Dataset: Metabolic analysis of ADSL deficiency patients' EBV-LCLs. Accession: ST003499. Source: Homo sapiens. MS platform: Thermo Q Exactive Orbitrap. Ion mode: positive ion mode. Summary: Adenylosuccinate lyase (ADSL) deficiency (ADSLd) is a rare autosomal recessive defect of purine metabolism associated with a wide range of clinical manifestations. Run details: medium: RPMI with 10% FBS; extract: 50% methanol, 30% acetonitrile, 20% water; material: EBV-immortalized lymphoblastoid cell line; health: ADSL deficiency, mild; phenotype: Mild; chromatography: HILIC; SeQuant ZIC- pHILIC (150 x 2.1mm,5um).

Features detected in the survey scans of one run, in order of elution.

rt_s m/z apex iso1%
768 578.820 8.1e4 -
769 98.984 3.5e5 -
769 122.071 2.7e5 -
769 144.048 1.7e5 -
769 480.843 1.5e5 -
769 705.796 1.5e5 43
769 223.133 8.9e4 -
770 277.103 3.2e5 -
770 426.991 1.4e5 -
770 619.947 9.6e4 -
770 178.107 9.0e4 -
772 422.036 6.0e5 12
773 270.181 1.4e5 -
774 744.082 1.3e5 -
774 372.545 7.8e4 -
775 405.009 2.0e5 -
775 208.119 7.4e4 -
777 225.123 9.0e4 -
778 98.984 3.4e5 -
778 169.086 7.9e4 -
778 98.060 7.4e4 -
779 205.155 1.5e5 -
779 502.825 9.3e4 -
779 300.892 8.4e4 -
779 115.050 7.3e4 -
781 382.866 2.8e5 -
781 307.083 1.7e5 -
781 225.148 9.4e4 -
781 304.161 8.9e4 -
781 297.916 8.0e4 -
782 613.159 3.3e5 31
782 212.060 9.6e4 -
783 212.109 1.1e5 -
783 342.202 1.1e5 -
784 246.133 1.0e5 -
784 831.920 8.2e4 -
784 212.067 7.9e4 -
784 430.072 7.7e4 -
786 570.999 1.6e5 -
786 746.098 1.4e5 -
786 212.011 9.3e4 -
786 238.038 8.7e4 -
786 510.008 8.4e4 -
786 206.140 7.7e4 -
787 212.086 4.3e5 -
787 98.984 2.7e5 -
787 134.118 1.5e5 -
788 397.165 9.8e4 -
788 262.051 8.1e4 -
788 227.139 7.4e4 -
789 710.507 7.6e5 -
789 621.068 4.4e5 -
789 621.820 3.7e5 -
789 529.987 1.9e5 -
789 844.418 1.1e5 -
789 212.180 9.6e4 -
789 268.154 7.5e4 -
791 315.158 2.7e5 -
791 844.585 1.6e5 -
791 444.032 1.2e5 -
791 559.158 7.6e4 -
792 827.755 5.5e5 -
792 509.007 2.7e5 -
792 404.025 2.4e5 -
792 820.584 9.0e4 -
792 109.076 8.9e4 -
792 423.183 7.9e4 -
793 828.590 7.2e5 -
793 212.085 3.9e5 -
793 724.216 1.2e5 -
793 212.112 1.1e5 -
793 829.090 1.1e5 -
793 226.107 9.4e4 -
793 86.096 8.6e4 -
793 242.139 8.5e4 -
793 212.075 7.8e4 -
794 621.694 7.9e5 -
794 175.144 4.7e5 -
794 831.587 2.1e5 -
794 212.081 1.5e5 -
794 525.030 1.4e5 -
796 828.924 2.2e5 -
796 262.898 1.4e5 -
796 142.939 1.3e5 -
796 268.104 1.2e5 -
796 280.165 1.1e5 -
796 263.087 1.1e5 -
796 164.921 1.0e5 -
797 621.945 1.6e5 -
797 831.089 1.5e5 81
797 164.057 1.0e5 -
797 128.107 7.7e4 -
798 712.363 4.3e5 -
798 828.757 4.2e5 -
798 830.755 2.6e5 63
798 249.072 1.3e5 -
798 141.091 8.1e4 -
798 380.337 7.9e4 -
798 185.117 7.8e4 -
798 283.175 7.6e4 -
800 712.505 2.4e5 -
800 623.317 1.6e5 -
800 831.921 1.6e5 -
800 724.074 1.1e5 -
801 212.087 2.9e5 -
801 284.889 2.1e5 -
801 188.116 1.8e5 -
801 126.137 8.2e4 -
801 117.102 7.5e4 -
802 112.051 3.3e5 -
802 137.059 1.3e5 -
803 712.076 2.4e5 -
803 623.568 1.6e5 -
803 231.134 8.3e4 -
805 98.984 3.5e5 -
805 399.144 1.3e5 -
805 712.792 1.1e5 -
806 261.121 5.7e5 15
806 830.588 1.9e5 80
806 246.110 8.5e4 -
806 240.171 7.5e4 -
807 156.077 1.6e5 -
808 711.933 1.4e5 -
810 712.219 3.7e5 -
811 623.443 2.0e5 -
811 166.086 1.2e5 -
811 169.097 1.0e5 -
812 212.064 1.2e5 -
813 212.105 1.8e5 -
815 103.087 2.0e5 -
815 831.255 1.3e5 -
815 225.148 8.0e4 -
816 98.984 3.7e5 -
816 217.950 1.6e5 -
816 606.084 8.1e4 -
816 256.154 7.5e4 -
817 714.725 1.1e5 -
817 220.182 7.9e4 -
819 319.898 8.5e4 -
819 204.147 7.3e4 -
820 216.066 3.2e5 -
820 714.810 1.7e5 -
820 139.050 1.6e5 -
820 212.109 1.0e5 -
820 404.848 9.1e4 -
820 117.091 8.7e4 -
820 183.113 8.3e4 -
820 241.144 7.6e4 -
820 214.107 7.4e4 -
821 621.945 9.9e4 -
822 205.155 9.1e4 -
824 712.649 2.0e5 -
824 198.124 1.3e5 -
825 444.031 1.3e5 -
825 779.519 1.2e5 -
826 220.925 1.0e5 -
826 196.097 8.6e4 -
827 341.880 8.0e4 -
829 623.192 1.0e5 -
829 191.082 8.5e4 -
829 192.123 8.3e4 -
829 526.431 7.8e4 -
830 161.129 1.9e5 -
830 388.189 1.6e5 -
831 306.871 1.2e5 -
831 623.568 9.3e4 -
832 502.002 2.2e5 -
832 178.106 1.6e5 -
832 484.976 1.1e5 -
832 712.791 8.9e4 -
834 212.063 1.1e5 -
834 242.907 9.4e4 -
834 143.107 7.9e4 -
835 98.984 3.9e5 -
835 275.104 1.6e5 -
835 269.111 8.2e4 -
838 714.894 1.2e5 -
839 214.647 3.2e5 -
839 250.038 8.2e4 -
839 191.164 7.3e4 -
840 236.073 2.2e5 -
840 286.201 8.3e4 -
840 209.069 8.0e4 -
840 128.082 7.6e4 -
841 340.884 8.3e4 -
845 714.726 9.3e4 -
847 298.187 2.3e5 -
847 226.144 7.4e4 -
848 357.249 3.6e5 23
849 98.984 3.4e5 -
849 179.128 2.7e5 -
850 164.930 6.9e5 -
854 405.200 2.5e5 -
854 235.169 7.4e4 -
857 118.091 8.2e4 -
857 168.065 7.7e4 -
858 283.175 7.8e4 -
859 124.076 8.9e4 -
861 243.158 6.2e5 24
863 621.820 1.4e5 -
